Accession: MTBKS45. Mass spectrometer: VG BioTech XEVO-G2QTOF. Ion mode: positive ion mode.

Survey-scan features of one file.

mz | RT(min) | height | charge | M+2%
649.137 | 4.45 | 3.6e2 | 1 | -
89.507 | 4.46 | 5.3e2 | - | -
158.006 | 4.46 | 4.0e2 | - | -
159.965 | 4.46 | 3.5e2 | - | -
141.958 | 4.46 | 6.3e2 | - | -
199.989 | 4.46 | 5.0e2 | - | -
341.080 | 4.46 | 3.4e2 | - | -
154.991 | 4.47 | 4.3e2 | - | -
649.124 | 4.47 | 3.9e2 | - | -
184.987 | 4.47 | 3.4e2 | - | -
207.138 | 4.47 | 7.9e2 | - | -
513.105 | 4.47 | 6.1e2 | - | -
335.064 | 4.47 | 5.5e2 | - | -
225.078 | 4.47 | 4.0e2 | - | -
96.963 | 4.48 | 3.7e2 | - | -
651.267 | 4.48 | 3.9e2 | 1 | -
512.209 | 4.49 | 4.3e2 | - | -
635.278 | 4.49 | 3.5e2 | - | -
152.071 | 4.49 | 4.0e2 | - | -
191.034 | 4.49 | 3.7e2 | - | -
175.039 | 4.50 | 5.4e2 | - | -
517.137 | 4.50 | 5.3e2 | - | -
207.137 | 4.50 | 4.2e2 | - | -
512.203 | 4.50 | 3.6e2 | - | -
156.966 | 4.51 | 4.0e2 | - | -
111.523 | 4.51 | 3.4e2 | - | -
207.140 | 4.51 | 4.3e2 | - | -
209.154 | 4.52 | 4.1e2 | - | -
325.052 | 4.53 | 4.0e2 | - | -
154.991 | 4.54 | 5.4e2 | - | -
113.964 | 4.54 | 7.8e2 | - | -
648.120 | 4.55 | 5.7e2 | 1 | -
199.990 | 4.55 | 4.3e2 | - | -
171.994 | 4.56 | 5.4e2 | - | -
325.058 | 4.56 | 3.7e2 | - | -
331.117 | 4.57 | 3.6e2 | - | -
199.986 | 4.57 | 4.8e2 | - | -
169.976 | 4.57 | 4.7e2 | - | -
648.138 | 4.58 | 4.7e2 | - | -
487.124 | 4.58 | 5.5e2 | - | -
385.130 | 4.59 | 3.8e2 | - | -
179.068 | 4.59 | 3.4e2 | - | -
113.962 | 4.60 | 5.1e2 | - | -
339.070 | 4.60 | 5.3e2 | - | -
208.072 | 4.60 | 3.4e2 | - | -
648.131 | 4.62 | 7.0e2 | - | -
191.143 | 4.62 | 4.6e2 | - | -
335.059 | 4.62 | 3.8e2 | - | -
227.165 | 4.62 | 3.8e2 | - | -
335.063 | 4.62 | 4.6e2 | 1 | -
184.983 | 4.62 | 3.3e2 | - | -
388.161 | 4.62 | 5.0e2 | - | -
127.039 | 4.63 | 4.3e2 | - | -
169.975 | 4.63 | 3.4e2 | - | -
169.982 | 4.63 | 4.4e2 | - | -
199.988 | 4.63 | 3.4e2 | - | -
208.070 | 4.63 | 3.3e2 | - | -
184.986 | 4.64 | 3.4e2 | - | -
158.003 | 4.64 | 5.4e2 | - | -
513.100 | 4.64 | 3.6e2 | - | -
154.990 | 4.65 | 3.9e2 | - | -
89.505 | 4.66 | 4.5e2 | - | -
90.507 | 4.66 | 3.5e2 | - | -
159.964 | 4.66 | 3.6e2 | - | -
110.521 | 4.66 | 3.4e2 | - | -
127.040 | 4.67 | 4.6e2 | - | -
208.069 | 4.67 | 4.2e2 | - | -
116.070 | 4.67 | 7.4e2 | - | -
648.129 | 4.67 | 4.2e2 | - | -
465.096 | 4.68 | 4.7e2 | - | -
169.978 | 4.71 | 5.8e2 | - | -
340.080 | 4.71 | 4.3e2 | - | -
98.512 | 4.71 | 3.3e2 | - | -
207.140 | 4.72 | 5.2e2 | - | -
96.961 | 4.72 | 3.9e2 | - | -
156.968 | 4.72 | 3.5e2 | - | -
175.150 | 4.73 | 3.6e2 | - | -
110.523 | 4.73 | 3.5e2 | - | -
340.075 | 4.74 | 5.7e2 | - | -
184.989 | 4.74 | 3.5e2 | - | -
137.988 | 4.75 | 3.6e2 | - | -
146.061 | 4.75 | 3.6e2 | - | -
199.989 | 4.75 | 4.9e2 | - | -
159.964 | 4.75 | 3.9e2 | - | -
89.507 | 4.76 | 6.7e2 | - | -
111.522 | 4.76 | 3.4e2 | - | -
184.986 | 4.76 | 3.8e2 | - | -
164.071 | 4.78 | 7.3e2 | - | -
335.164 | 4.78 | 5.5e2 | 1 | -
154.991 | 4.79 | 4.2e2 | - | -
96.962 | 4.79 | 4.0e2 | - | -
335.154 | 4.79 | 3.4e2 | - | -
647.117 | 4.79 | 5.7e2 | - | -
164.075 | 4.79 | 3.5e2 | - | -
335.160 | 4.80 | 7.2e2 | - | -
171.994 | 4.80 | 5.6e2 | - | -
335.164 | 4.81 | 3.4e2 | - | -
169.977 | 4.81 | 5.1e2 | - | -
89.507 | 4.81 | 5.3e2 | - | -
340.079 | 4.81 | 4.4e2 | - | -
128.954 | 4.82 | 6.1e2 | - | -
159.966 | 4.82 | 4.2e2 | - | -
184.988 | 4.82 | 3.9e2 | - | -
209.154 | 4.82 | 3.5e2 | - | -
184.984 | 4.83 | 3.4e2 | - | -
616.247 | 4.83 | 4.4e2 | - | -
615.247 | 4.84 | 7.9e2 | - | -
98.512 | 4.84 | 4.1e2 | - | -
603.276 | 4.84 | 5.4e2 | - | -
279.095 | 4.84 | 3.6e2 | - | -
169.978 | 4.84 | 5.8e2 | - | -
159.965 | 4.84 | 3.9e2 | - | -
603.285 | 4.87 | 6.8e2 | - | -
171.149 | 4.87 | 3.5e2 | - | -
112.519 | 4.87 | 3.5e2 | - | -
113.964 | 4.87 | 5.6e2 | - | -
647.119 | 4.88 | 6.8e2 | - | -
156.968 | 4.88 | 3.6e2 | - | -
111.523 | 4.88 | 4.2e2 | - | -
111.985 | 4.89 | 3.6e2 | - | -
647.126 | 4.89 | 7.2e2 | - | -
158.004 | 4.89 | 5.4e2 | - | -
89.507 | 4.90 | 7.6e2 | - | -
137.987 | 4.90 | 3.9e2 | - | -
171.151 | 4.90 | 3.8e2 | - | -
665.283 | 4.90 | 5.6e2 | - | -
647.136 | 4.91 | 6.4e2 | - | -
482.228 | 4.91 | 8.0e2 | 1 | -
527.231 | 4.91 | 5.2e2 | 1 | -
111.522 | 4.91 | 4.0e2 | - | -
184.986 | 4.91 | 3.8e2 | - | -
665.271 | 4.92 | 5.1e2 | - | -
617.264 | 4.92 | 4.8e2 | - | -
268.579 | 4.92 | 3.3e2 | - | -
241.205 | 4.92 | 3.9e2 | - | -
329.613 | 4.92 | 4.9e2 | - | -
96.964 | 4.92 | 4.7e2 | - | -
631.151 | 4.92 | 3.8e2 | - | -
603.281 | 4.92 | 3.5e2 | - | -
182.986 | 4.93 | 7.4e2 | - | -
793.335 | 4.93 | 6.8e2 | - | -
254.610 | 4.93 | 5.8e2 | - | -
124.077 | 4.93 | 4.8e2 | - | -
199.991 | 4.93 | 4.2e2 | - | -
212.093 | 4.93 | 3.7e2 | - | -
330.111 | 4.93 | 3.6e2 | - | -
646.098 | 4.93 | 3.8e2 | - | -
368.114 | 4.93 | 3.7e2 | - | -
368.111 | 4.93 | 5.2e2 | - | -
631.144 | 4.93 | 3.8e2 | 1 | -
527.228 | 4.93 | 5.0e2 | - | -
225.078 | 4.93 | 3.4e2 | - | -
242.120 | 4.93 | 4.2e2 | - | -
615.171 | 4.94 | 4.5e2 | - | -
154.990 | 4.94 | 4.2e2 | - | -
809.329 | 4.94 | 3.6e2 | 1 | -
638.250 | 4.94 | 5.2e2 | - | -
352.116 | 4.95 | 5.5e2 | - | -
457.204 | 4.95 | 4.2e2 | - | -
208.071 | 4.95 | 5.4e2 | - | -
139.989 | 4.95 | 3.7e2 | - | -
793.348 | 4.96 | 3.3e2 | - | -
457.209 | 4.96 | 5.6e2 | 1 | -
137.988 | 4.96 | 5.0e2 | - | -
113.963 | 4.97 | 4.8e2 | - | -
184.986 | 4.99 | 3.9e2 | - | -
191.143 | 4.99 | 3.8e2 | - | -
110.522 | 4.99 | 3.4e2 | - | -
182.986 | 4.99 | 7.3e2 | - | -
102.129 | 4.99 | 3.3e2 | - | -
199.990 | 4.99 | 3.9e2 | - | -
156.967 | 4.99 | 3.7e2 | - | -
169.978 | 5.01 | 6.2e2 | - | -
159.967 | 5.01 | 4.0e2 | - | -
96.963 | 5.01 | 3.8e2 | - | -
89.507 | 5.02 | 7.4e2 | - | -
207.164 | 5.02 | 4.3e2 | - | -
90.507 | 5.02 | 3.6e2 | - | -
241.204 | 5.02 | 3.3e2 | - | -
96.961 | 5.02 | 3.6e2 | - | -
159.966 | 5.02 | 3.4e2 | - | -
207.160 | 5.02 | 5.7e2 | - | -
182.964 | 5.02 | 4.1e2 | - | -
171.150 | 5.02 | 4.1e2 | - | -
573.273 | 5.02 | 3.5e2 | - | -
229.143 | 5.03 | 6.5e2 | - | -
209.155 | 5.03 | 3.8e2 | - | -
457.208 | 5.03 | 5.8e2 | - | -
421.188 | 5.03 | 3.6e2 | - | -
199.989 | 5.03 | 3.7e2 | - | -
133.101 | 5.04 | 5.7e2 | - | -
111.523 | 5.04 | 3.5e2 | - | -
110.524 | 5.05 | 3.5e2 | - | -
139.988 | 5.05 | 3.4e2 | - | -
89.504 | 5.05 | 5.0e2 | - | -
209.157 | 5.05 | 4.4e2 | - | -
111.987 | 5.06 | 3.3e2 | - | -
647.128 | 5.06 | 5.3e2 | - | -
182.988 | 5.06 | 6.6e2 | - | -
171.994 | 5.07 | 6.3e2 | - | -
137.989 | 5.07 | 3.6e2 | - | -
340.078 | 5.07 | 3.4e2 | - | -
159.964 | 5.08 | 3.6e2 | - | -
113.965 | 5.08 | 6.2e2 | - | -
90.507 | 5.09 | 4.3e2 | - | -
315.110 | 5.09 | 3.6e2 | - | -
199.990 | 5.09 | 3.5e2 | - | -
336.595 | 5.09 | 6.4e2 | - | -
199.988 | 5.09 | 4.4e2 | - | -
338.098 | 5.10 | 3.7e2 | - | -
337.103 | 5.10 | 7.8e2 | - | -
328.101 | 5.10 | 4.9e2 | - | -
124.077 | 5.10 | 4.9e2 | - | -
636.265 | 5.11 | 4.2e2 | - | -
307.122 | 5.11 | 6.2e2 | 2 | -
89.504 | 5.11 | 6.1e2 | - | -
301.139 | 5.11 | 5.6e2 | - | -
171.152 | 5.11 | 3.8e2 | - | -
512.206 | 5.11 | 6.6e2 | - | -
645.731 | 5.11 | 3.4e2 | 1 | -
329.097 | 5.11 | 6.8e2 | 2 | -
496.213 | 5.11 | 6.1e2 | 1 | -
313.120 | 5.11 | 4.9e2 | - | -
191.144 | 5.11 | 4.0e2 | - | -
316.109 | 5.11 | 3.9e2 | - | -
141.078 | 5.11 | 3.5e2 | - | -
313.596 | 5.11 | 3.3e2 | - | -
617.265 | 5.11 | 5.5e2 | - | -
673.202 | 5.12 | 5.8e2 | - | -
591.287 | 5.12 | 3.6e2 | - | -
468.214 | 5.12 | 3.3e2 | - | -
338.105 | 5.12 | 4.6e2 | - | -
315.607 | 5.12 | 5.0e2 | - | -
90.503 | 5.12 | 3.9e2 | - | -
182.081 | 5.13 | 5.0e2 | - | -
314.099 | 5.13 | 3.4e2 | - | -
154.991 | 5.13 | 5.6e2 | - | -
336.596 | 5.13 | 3.9e2 | - | -
647.130 | 5.14 | 5.2e2 | - | -
574.271 | 5.14 | 6.4e2 | - | -
496.206 | 5.14 | 3.5e2 | - | -
452.214 | 5.15 | 3.7e2 | - | -
89.510 | 5.15 | 5.4e2 | - | -
199.988 | 5.15 | 4.1e2 | - | -
184.983 | 5.15 | 3.8e2 | - | -
182.082 | 5.15 | 3.3e2 | - | -
326.111 | 5.16 | 4.1e2 | - | -
137.987 | 5.16 | 3.6e2 | - | -
171.150 | 5.16 | 4.0e2 | - | -
369.119 | 5.16 | 3.9e2 | - | -
96.962 | 5.17 | 6.0e2 | - | -
343.113 | 5.17 | 3.7e2 | - | -
111.523 | 5.17 | 5.0e2 | - | -
620.274 | 5.17 | 7.3e2 | - | -
199.991 | 5.18 | 3.6e2 | - | -
326.110 | 5.18 | 5.7e2 | - | -
337.107 | 5.18 | 6.9e2 | - | -
512.203 | 5.19 | 4.0e2 | - | -
184.986 | 5.19 | 4.0e2 | - | -
369.117 | 5.19 | 4.0e2 | - | -
574.275 | 5.19 | 4.0e2 | - | -
337.111 | 5.19 | 4.7e2 | - | -
191.147 | 5.19 | 3.6e2 | - | -
573.278 | 5.20 | 7.0e2 | - | -
139.989 | 5.20 | 4.7e2 | - | -
171.151 | 5.20 | 3.9e2 | - | -
90.507 | 5.20 | 4.6e2 | - | -
191.143 | 5.20 | 6.0e2 | - | -
137.990 | 5.20 | 4.2e2 | - | -
137.987 | 5.23 | 4.6e2 | - | -
184.987 | 5.24 | 3.4e2 | - | -
158.004 | 5.24 | 5.7e2 | - | -
156.967 | 5.24 | 3.6e2 | - | -
647.128 | 5.25 | 3.8e2 | - | -
111.522 | 5.26 | 3.9e2 | - | -
113.966 | 5.26 | 3.9e2 | - | -
137.989 | 5.27 | 4.2e2 | - | -
171.148 | 5.27 | 3.9e2 | - | -
159.963 | 5.27 | 3.5e2 | - | -
199.985 | 5.28 | 3.6e2 | - | -
617.259 | 5.28 | 3.5e2 | - | -
543.209 | 5.28 | 5.2e2 | - | -
156.967 | 5.28 | 4.2e2 | - | -
139.990 | 5.29 | 3.9e2 | - | -
102.127 | 5.29 | 3.3e2 | - | -
823.340 | 5.29 | 6.4e2 | 1 | -
159.965 | 5.29 | 3.5e2 | - | -
543.210 | 5.30 | 4.5e2 | - | -
171.150 | 5.30 | 3.8e2 | - | -
647.122 | 5.31 | 3.6e2 | - | -
90.505 | 5.32 | 4.7e2 | - | -
113.017 | 5.33 | 3.6e2 | - | -
647.134 | 5.33 | 3.3e2 | - | -
96.962 | 5.33 | 4.7e2 | - | -
525.202 | 5.33 | 3.8e2 | - | -
403.178 | 5.34 | 3.5e2 | - | -
171.994 | 5.34 | 5.5e2 | - | -
110.523 | 5.34 | 3.4e2 | - | -
335.062 | 5.35 | 3.7e2 | - | -
647.128 | 5.35 | 4.6e2 | - | -
90.508 | 5.35 | 3.5e2 | - | -
543.209 | 5.36 | 5.0e2 | - | -
139.989 | 5.36 | 3.9e2 | - | -
169.978 | 5.36 | 6.5e2 | - | -
156.967 | 5.37 | 4.1e2 | - | -
199.989 | 5.38 | 5.0e2 | - | -
158.003 | 5.38 | 4.2e2 | - | -
111.986 | 5.39 | 4.3e2 | - | -
159.965 | 5.39 | 4.0e2 | - | -
184.987 | 5.39 | 4.7e2 | - | -
111.523 | 5.41 | 4.1e2 | - | -
279.096 | 5.41 | 3.4e2 | - | -
171.992 | 5.41 | 5.6e2 | - | -
209.154 | 5.42 | 4.5e2 | - | -
98.513 | 5.43 | 3.6e2 | - | -
191.144 | 5.43 | 4.3e2 | - | -
154.991 | 5.43 | 4.9e2 | - | -
189.092 | 5.45 | 5.7e2 | - | -
158.004 | 5.45 | 4.4e2 | - | -
171.150 | 5.45 | 3.9e2 | - | -
156.969 | 5.45 | 3.8e2 | - | -
137.989 | 5.46 | 3.8e2 | - | -
163.113 | 5.46 | 5.6e2 | - | -
179.107 | 5.46 | 7.3e2 | 1 | -
98.515 | 5.47 | 3.5e2 | - | -
207.103 | 5.47 | 3.6e2 | - | -
89.508 | 5.48 | 6.2e2 | - | -
421.184 | 5.48 | 4.3e2 | - | -
596.121 | 5.48 | 3.4e2 | - | -
526.199 | 5.48 | 3.4e2 | - | -
139.989 | 5.48 | 4.0e2 | - | -
133.102 | 5.49 | 5.4e2 | - | -
156.968 | 5.49 | 3.7e2 | - | -
421.193 | 5.49 | 4.7e2 | - | -
111.985 | 5.49 | 3.8e2 | - | -
133.100 | 5.50 | 3.6e2 | - | -
199.989 | 5.50 | 6.3e2 | - | -
137.989 | 5.51 | 4.2e2 | - | -
89.507 | 5.51 | 7.7e2 | - | -
159.964 | 5.53 | 4.0e2 | - | -
171.150 | 5.53 | 3.5e2 | - | -
96.962 | 5.54 | 4.2e2 | - | -
139.987 | 5.55 | 3.7e2 | - | -
184.986 | 5.55 | 5.5e2 | - | -
89.508 | 5.55 | 7.9e2 | - | -
647.122 | 5.55 | 4.1e2 | - | -
112.520 | 5.56 | 3.8e2 | - | -
199.987 | 5.56 | 4.0e2 | - | -
98.513 | 5.57 | 4.1e2 | - | -
199.990 | 5.57 | 4.0e2 | - | -
650.291 | 5.57 | 3.9e2 | - | -
171.151 | 5.58 | 4.5e2 | - | -
650.295 | 5.59 | 3.7e2 | - | -
141.985 | 5.59 | 3.3e2 | - | -
137.988 | 5.60 | 3.7e2 | - | -
156.967 | 5.61 | 4.9e2 | - | -
98.512 | 5.61 | 4.2e2 | - | -
112.518 | 5.62 | 3.3e2 | - | -
111.985 | 5.62 | 4.5e2 | - | -
90.507 | 5.62 | 5.5e2 | - | -
182.962 | 5.62 | 4.2e2 | - | -
130.007 | 5.62 | 3.6e2 | - | -
159.964 | 5.62 | 4.1e2 | - | -
171.993 | 5.63 | 5.0e2 | - | -
154.991 | 5.63 | 6.4e2 | - | -
113.964 | 5.64 | 5.5e2 | - | -
171.149 | 5.64 | 3.8e2 | - | -
199.989 | 5.64 | 6.4e2 | - | -
98.512 | 5.64 | 6.2e2 | - | -
111.523 | 5.64 | 6.0e2 | - | -
647.126 | 5.65 | 4.2e2 | - | -
110.522 | 5.65 | 4.7e2 | - | -
163.112 | 5.67 | 3.8e2 | - | -
111.522 | 5.67 | 5.0e2 | - | -
663.269 | 5.67 | 4.1e2 | - | -
649.292 | 5.67 | 3.9e2 | - | -
89.507 | 5.68 | 7.4e2 | - | -
179.106 | 5.68 | 3.8e2 | - | -
171.150 | 5.68 | 3.4e2 | - | -
113.963 | 5.68 | 4.2e2 | - | -
649.283 | 5.68 | 4.8e2 | - | -
647.283 | 5.68 | 4.0e2 | - | -
156.966 | 5.68 | 3.6e2 | - | -
182.081 | 5.68 | 3.3e2 | - | -
647.273 | 5.69 | 5.6e2 | 1 | -
601.271 | 5.69 | 3.4e2 | - | -
191.144 | 5.70 | 5.8e2 | - | -
159.966 | 5.70 | 3.7e2 | - | -
158.004 | 5.70 | 5.1e2 | - | -
159.961 | 5.70 | 3.7e2 | - | -
171.994 | 5.70 | 6.5e2 | - | -
647.282 | 5.70 | 4.0e2 | 1 | -
207.066 | 5.71 | 4.2e2 | - | -
111.984 | 5.71 | 3.5e2 | - | -
110.522 | 5.71 | 3.8e2 | - | -
184.987 | 5.74 | 6.7e2 | - | -
111.524 | 5.74 | 3.9e2 | - | -
199.985 | 5.75 | 3.8e2 | - | -
156.967 | 5.76 | 3.8e2 | - | -
137.986 | 5.76 | 3.5e2 | - | -
